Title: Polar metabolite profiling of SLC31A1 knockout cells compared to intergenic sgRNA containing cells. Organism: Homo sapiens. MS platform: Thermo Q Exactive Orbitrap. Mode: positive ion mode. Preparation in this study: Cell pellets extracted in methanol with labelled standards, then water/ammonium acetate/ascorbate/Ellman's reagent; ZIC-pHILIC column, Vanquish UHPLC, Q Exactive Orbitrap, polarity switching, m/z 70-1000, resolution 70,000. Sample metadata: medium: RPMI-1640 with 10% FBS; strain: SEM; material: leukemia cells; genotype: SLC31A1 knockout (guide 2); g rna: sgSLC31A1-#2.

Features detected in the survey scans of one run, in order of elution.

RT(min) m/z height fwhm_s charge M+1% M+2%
18.10 822.792 1.1e6 16 1 19 -
18.10 760.791 7.5e5 16 - - -
18.10 698.764 6.6e5 14 - - -
18.10 612.837 4.5e5 10 - - -
18.10 727.819 4.5e5 16 - - -
18.10 605.791 4.4e5 17 - - -
18.10 780.800 4.2e5 12 - - -
18.10 634.818 4.1e5 10 - - -
18.10 519.838 4.0e5 9 - - -
18.10 784.733 3.8e5 13 - - -
18.10 731.750 3.7e5 20 - - -
18.10 811.801 3.2e5 16 - - -
18.10 802.782 3.1e5 15 - - -
18.10 84.963 3.0e5 13 - - -
18.10 886.763 2.9e5 10 - - -
18.10 948.763 2.5e5 22 - - -
18.10 104.008 2.5e5 15 - - -
18.10 959.755 2.4e5 15 - - -
18.10 771.781 1.8e5 14 - - -
18.10 102.974 1.7e5 16 - - -
18.10 824.764 1.6e5 16 - - -
18.10 740.782 1.6e5 20 - - -
18.10 157.084 1.5e5 25 - - -
18.10 477.846 1.4e5 13 - - -
18.10 484.843 1.4e5 13 - - -
18.10 887.266 1.3e5 15 - - -
18.12 782.773 7.7e5 15 - - -
18.12 968.775 6.9e5 16 - - -
18.12 398.884 6.8e5 15 - - -
18.12 234.930 5.9e5 17 - - -
18.12 678.767 4.7e5 13 - - -
18.12 990.756 4.6e5 16 - - -
18.12 541.819 4.4e5 14 - - -
18.12 625.785 4.2e5 13 - - -
18.12 685.828 3.8e5 13 - - -
18.12 950.737 3.6e5 8 - - -
18.12 791.791 3.4e5 10 - - -
18.12 561.828 3.3e5 15 - - -
18.12 656.800 3.3e5 12 - - -
18.12 718.801 3.2e5 13 - - -
